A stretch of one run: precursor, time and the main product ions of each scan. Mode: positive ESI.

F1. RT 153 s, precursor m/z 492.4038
peakList = {475.2962: 100, 363.1733: 77, 419.2347: 55, 102.1288: 53, 307.1110: 33, 433.2719: 30, 251.0473: 20, 163.0169: 11, 86.0980: 9, 124.9996: 9, 432.2313: 8, 490.7899: 6, 434.3246: 6, 181.0317: 5, 474.3946: 5, 101.1100: 5, 88.1159: 4, 295.1954: 4, 457.3612: 3, 411.1016: 3}

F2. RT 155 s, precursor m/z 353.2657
peakList = {353.2680: 100, 336.3137: 4, 311.2142: 4, 252.1318: 4, 270.1027: 3, 211.1160: 2, 210.1307: 2, 84.0817: 2, 59.0622: 2, 290.9379: 1, 157.0980: 1, 88.1153: 1}

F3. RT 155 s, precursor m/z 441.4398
peakList = {321.2115: 100, 88.1130: 43, 441.4351: 38, 383.3196: 21, 381.2430: 20, 381.2238: 10, 383.2046: 9, 354.1662: 9, 328.3197: 8, 102.1317: 3, 203.1022: 3}

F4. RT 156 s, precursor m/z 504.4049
peakList = {504.4048: 100, 461.2610: 12, 461.2793: 7, 443.2461: 4, 341.2977: 3, 469.3558: 2, 384.2580: 2, 341.3105: 2, 88.1163: 1, 405.2489: 1, 487.3767: 1, 407.3377: 1, 85.0306: 1, 502.7026: 1, 487.1602: 1, 486.3288: 1, 100.1092: 1, 59.0633: 1}

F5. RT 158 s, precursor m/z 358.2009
peakList = {341.0940: 100, 256.9630: 27, 358.2037: 5, 88.1135: 5, 167.0854: 5, 341.3121: 4, 229.0427: 3, 341.2861: 3, 228.0955: 3}

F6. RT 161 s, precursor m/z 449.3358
peakList = {449.3367: 100, 59.0645: 42, 389.0190: 24, 59.0593: 13, 366.1822: 8, 405.0316: 4, 84.0765: 3, 123.0772: 2, 88.1167: 2}

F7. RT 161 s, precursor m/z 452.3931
peakList = {452.3904: 100, 435.3683: 50, 239.1496: 25, 88.1162: 9, 434.3408: 7, 89.0644: 6, 133.0881: 6, 280.3013: 6, 213.1398: 4}

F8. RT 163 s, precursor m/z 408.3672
peakList = {391.3428: 100, 149.0235: 61, 408.3700: 56, 391.2870: 48, 195.1235: 16, 279.1597: 7, 89.0614: 7, 348.2256: 7, 167.0314: 6, 133.0844: 6, 113.1343: 5, 390.1041: 5, 71.0894: 3, 373.3022: 3}

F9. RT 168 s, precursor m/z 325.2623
peakList = {88.1135: 100, 208.1658: 49, 283.1746: 38, 308.2723: 32, 307.1985: 32, 266.1478: 30, 224.1203: 27, 266.1812: 22, 139.0101: 21, 238.1561: 21, 224.1763: 20, 196.1418: 19, 141.0254: 11, 180.1753: 9, 242.1802: 7, 226.1842: 7}

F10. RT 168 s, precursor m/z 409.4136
peakList = {409.4136: 100, 149.0221: 16, 392.2878: 14, 150.0259: 10, 88.1097: 4, 392.3338: 4, 392.4012: 4, 140.1425: 3, 84.0826: 3, 58.0676: 2, 167.0313: 2, 322.2408: 2, 351.2159: 2, 81.0236: 2, 308.2086: 2, 98.0951: 1, 392.3777: 1, 349.0463: 1, 123.1187: 1, 308.1479: 1, 282.1388: 1, 197.1274: 1, 109.0998: 1, 336.3343: 1, 307.1440: 1, 292.1561: 1, 71.0840: 1, 270.2830: 1, 255.1357: 1, 168.0443: 1, 59.0639: 1, 153.0669: 1}

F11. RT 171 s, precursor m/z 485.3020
peakList = {485.2990: 100, 312.3314: 57, 461.2372: 41, 100.1145: 30, 448.2585: 29, 443.2243: 27, 443.2092: 18, 448.3190: 15, 290.9356: 13, 346.9630: 13, 461.2517: 11, 216.8951: 10, 294.3114: 9, 272.9202: 9, 118.9187: 9, 136.9321: 8, 312.3167: 8, 192.9595: 7, 100.1293: 5, 83.0886: 5}

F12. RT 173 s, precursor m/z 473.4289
peakList = {88.1135: 100, 430.2942: 75, 161.0226: 18, 413.2666: 14, 412.3096: 11, 161.0146: 6, 430.3774: 6, 412.2888: 5, 312.2960: 5, 429.3026: 4, 100.1143: 4, 59.0588: 3}

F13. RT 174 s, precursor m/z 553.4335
peakList = {466.3293: 100, 553.4282: 94, 495.3657: 50, 88.1124: 18, 294.3219: 16, 448.3139: 9, 312.3342: 9, 184.0747: 4, 72.0812: 4}

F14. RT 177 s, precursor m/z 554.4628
peakList = {554.4606: 100, 371.1021: 71, 355.0714: 41, 537.4366: 30, 281.0518: 15, 223.0642: 15, 267.0001: 14, 207.0323: 8, 297.0844: 5, 537.1475: 4, 327.2031: 4, 133.0857: 4, 467.3278: 3, 519.1401: 3, 89.0616: 2}

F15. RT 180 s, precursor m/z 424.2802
peakList = {424.2832: 100, 323.2268: 48, 239.1502: 30, 237.1490: 26, 407.3372: 17, 266.1524: 9, 308.2947: 7, 325.2846: 7, 422.2689: 6, 353.3560: 6, 133.0873: 6, 89.0630: 4, 383.2452: 4, 336.3320: 3, 389.2711: 3, 364.2528: 2, 102.1320: 2, 88.1132: 2, 341.2401: 2, 383.2714: 2, 381.3779: 2, 379.3717: 2, 310.1395: 1}

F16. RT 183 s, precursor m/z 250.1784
peakList = {250.1819: 100, 208.1844: 10, 208.0727: 6, 88.1157: 6, 124.0841: 6, 167.1165: 6, 166.1299: 4, 59.0674: 3, 233.2113: 2, 208.1739: 2, 59.0614: 1}

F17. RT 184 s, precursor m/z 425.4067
peakList = {324.2288: 100, 323.2337: 37, 100.1129: 21, 326.3046: 20, 384.2452: 15, 367.2617: 14, 239.1535: 14, 240.1504: 11, 367.2785: 11, 408.3434: 8, 365.2080: 7, 408.2964: 6, 365.2579: 6, 239.1378: 5, 134.0935: 5, 127.0892: 4, 365.2377: 4}

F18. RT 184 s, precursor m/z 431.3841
peakList = {431.3868: 100, 312.2975: 17, 311.3049: 8, 244.2000: 7, 228.1989: 6, 244.2513: 6, 191.1449: 4, 244.1841: 4, 173.1454: 4, 226.1750: 3, 133.1041: 3, 102.1320: 2, 211.1009: 2, 209.1532: 2, 208.1740: 2, 163.1467: 2, 88.1123: 2, 107.0843: 2, 198.1934: 2, 175.1417: 2, 311.2817: 1, 109.0993: 1, 166.1218: 1, 67.0638: 1}

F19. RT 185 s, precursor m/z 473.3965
peakList = {88.1134: 100, 413.2660: 19, 473.3896: 18, 429.2392: 5, 383.2394: 3}

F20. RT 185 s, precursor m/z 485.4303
peakList = {485.4308: 100, 324.2309: 48, 100.1130: 39, 323.2235: 20, 384.2499: 12, 83.0877: 5, 425.2779: 4, 307.2520: 3, 384.2949: 3, 342.2473: 3, 365.2100: 2, 425.3119: 2, 425.2192: 2, 468.2999: 2, 425.1697: 2, 425.3310: 2, 365.2947: 2, 55.0591: 2}

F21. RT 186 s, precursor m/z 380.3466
peakList = {363.3161: 100, 380.3515: 93, 264.2660: 92, 195.1258: 74, 251.0481: 52, 279.0896: 34, 102.1336: 28, 339.2021: 26, 102.1241: 20, 109.0987: 20, 297.2009: 18, 279.1164: 17, 95.0838: 16, 338.1841: 14, 338.2075: 14, 84.0811: 14, 317.3309: 14, 177.1165: 14, 293.2323: 13, 255.1869: 12, 88.1084: 7, 88.1152: 6, 196.1419: 5, 320.0244: 5, 281.1491: 4, 157.0860: 3, 145.1018: 3, 143.1549: 3}

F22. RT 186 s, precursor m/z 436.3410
peakList = {436.3474: 100, 149.0240: 24, 391.2861: 17, 401.3379: 6, 165.0349: 4, 367.2912: 4, 279.1619: 4, 395.2773: 3, 419.3250: 3, 383.3423: 3, 419.3629: 3, 167.0323: 3, 184.0712: 3, 88.1141: 3, 367.2721: 3, 419.2592: 2, 418.3494: 2, 401.3037: 2, 125.0040: 2, 166.0626: 2, 383.3306: 2, 365.3200: 2, 86.0966: 1, 127.0201: 1, 109.0036: 1, 58.0699: 1, 84.0852: 1}

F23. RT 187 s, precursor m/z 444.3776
peakList = {324.2294: 100, 444.3842: 85, 323.2256: 34, 310.2126: 22, 100.1127: 17, 384.2509: 17, 59.0635: 15, 427.3022: 15, 426.3772: 11, 384.2792: 8, 315.1795: 6, 309.2144: 6, 427.3830: 4}

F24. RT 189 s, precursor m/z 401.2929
peakList = {341.3605: 100, 341.1046: 26, 383.3409: 21, 340.3499: 20, 341.3817: 19, 383.2435: 17, 323.2266: 15, 272.1558: 12, 88.1110: 9, 383.3168: 8, 312.2913: 6, 383.2822: 5, 343.1971: 5, 323.2097: 5, 384.3260: 4, 323.2542: 4, 59.0626: 4, 253.1974: 3}

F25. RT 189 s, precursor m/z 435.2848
peakList = {435.2889: 100, 400.3231: 16, 352.2027: 10, 165.0305: 7, 109.0066: 5, 127.0156: 4, 417.3524: 3, 418.3291: 2, 183.0396: 2, 159.1188: 1, 127.0891: 1, 95.0894: 1}

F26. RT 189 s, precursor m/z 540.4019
peakList = {540.4080: 100, 88.1130: 49, 480.2381: 39, 372.9732: 34, 497.2776: 28, 444.2712: 17, 477.2888: 15, 420.1729: 14, 310.2143: 12, 118.0842: 12, 384.2485: 10, 344.9294: 10, 327.1943: 10, 499.3003: 8, 480.1391: 8, 471.2550: 8, 522.4121: 6, 324.2217: 3, 133.0861: 2}

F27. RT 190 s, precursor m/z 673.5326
peakList = {329.2426: 100, 673.5348: 62, 613.5079: 20, 367.2834: 15, 389.2629: 7}

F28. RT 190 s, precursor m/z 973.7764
peakList = {973.7719: 100, 689.4993: 81, 913.7374: 34, 615.4609: 15, 629.4845: 12, 931.7681: 3}

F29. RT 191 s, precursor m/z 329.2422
peakList = {329.2437: 100, 98.9856: 11, 174.9911: 6, 252.9973: 5, 311.3138: 4, 312.2952: 4, 250.9927: 3, 176.9860: 2, 62.0621: 1, 88.1125: 1, 121.0995: 1, 80.9749: 1, 270.1484: 1, 251.0120: 1}

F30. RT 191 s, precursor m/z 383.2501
peakList = {323.2267: 100, 383.2526: 22}

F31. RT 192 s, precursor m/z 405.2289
peakList = {405.2321: 100, 323.2231: 20, 59.0658: 4, 345.2236: 4, 370.2448: 3, 364.2592: 3, 370.3114: 2, 262.1625: 2, 60.0698: 1, 388.3235: 1, 95.0856: 1}

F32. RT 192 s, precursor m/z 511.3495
peakList = {511.3542: 100, 59.0630: 16, 370.3380: 13, 493.3420: 8, 369.3359: 6, 451.3037: 6, 451.2810: 5, 368.2846: 4, 410.2422: 3, 184.0777: 2, 389.2809: 2, 331.2111: 1, 184.0709: 1}

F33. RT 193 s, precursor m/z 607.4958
peakList = {323.2280: 100, 607.4995: 59, 547.2438: 16, 443.2503: 5}

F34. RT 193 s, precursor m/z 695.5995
peakList = {351.3094: 100, 695.5989: 33, 350.3019: 9, 367.2793: 3}

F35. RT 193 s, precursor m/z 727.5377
peakList = {667.5152: 100, 607.4994: 21, 323.2281: 16, 443.2697: 14, 309.2088: 14, 727.5381: 9, 383.2466: 5}

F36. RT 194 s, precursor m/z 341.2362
peakList = {323.2292: 100, 296.2854: 48, 152.0648: 22, 229.0372: 20, 88.1109: 20, 153.0723: 18, 59.0664: 16, 229.0654: 16, 341.2325: 16, 165.0655: 15, 215.0331: 14, 102.1277: 14, 91.0567: 13, 84.0880: 12, 233.0354: 12, 228.0894: 12, 166.0810: 10, 249.1953: 9, 144.1019: 7, 300.2057: 7, 240.1801: 6, 57.0728: 6, 228.1019: 6, 98.9794: 4, 84.0440: 4, 247.0676: 3}

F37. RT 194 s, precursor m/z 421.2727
peakList = {169.0254: 100, 421.2711: 99, 112.9984: 26, 257.0074: 10, 256.9875: 8, 338.2014: 6, 198.9568: 5, 313.9965: 4, 275.0134: 4, 256.9612: 4, 253.2455: 4, 326.0401: 4, 361.0542: 4, 344.0410: 3, 339.2071: 3, 338.1707: 3, 296.9730: 3}

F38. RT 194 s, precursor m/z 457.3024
peakList = {397.2939: 100, 422.2667: 17, 173.0329: 13, 285.1622: 11, 88.1139: 11, 457.3018: 11, 342.3049: 9, 397.3184: 7, 337.2486: 6, 59.0649: 5, 398.3327: 3}

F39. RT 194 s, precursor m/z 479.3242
peakList = {88.1135: 100, 479.3257: 93, 89.1160: 23, 59.0628: 20}

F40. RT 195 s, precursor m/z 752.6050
peakList = {408.3093: 100, 221.1744: 66, 250.1808: 46, 362.3024: 38, 752.6000: 30, 391.2851: 20, 266.1704: 19, 690.5208: 19, 220.1630: 14, 367.2035: 9, 637.5788: 7, 334.3183: 7, 249.1652: 6, 367.2130: 5, 81.0187: 5, 692.7747: 5, 206.1519: 4, 468.2229: 4, 192.1347: 4, 367.3144: 3, 88.1123: 3}

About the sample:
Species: Mus musculus
Health: control
Material: sciatic nerve
Enos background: +/+
Genotype: db/m
Project: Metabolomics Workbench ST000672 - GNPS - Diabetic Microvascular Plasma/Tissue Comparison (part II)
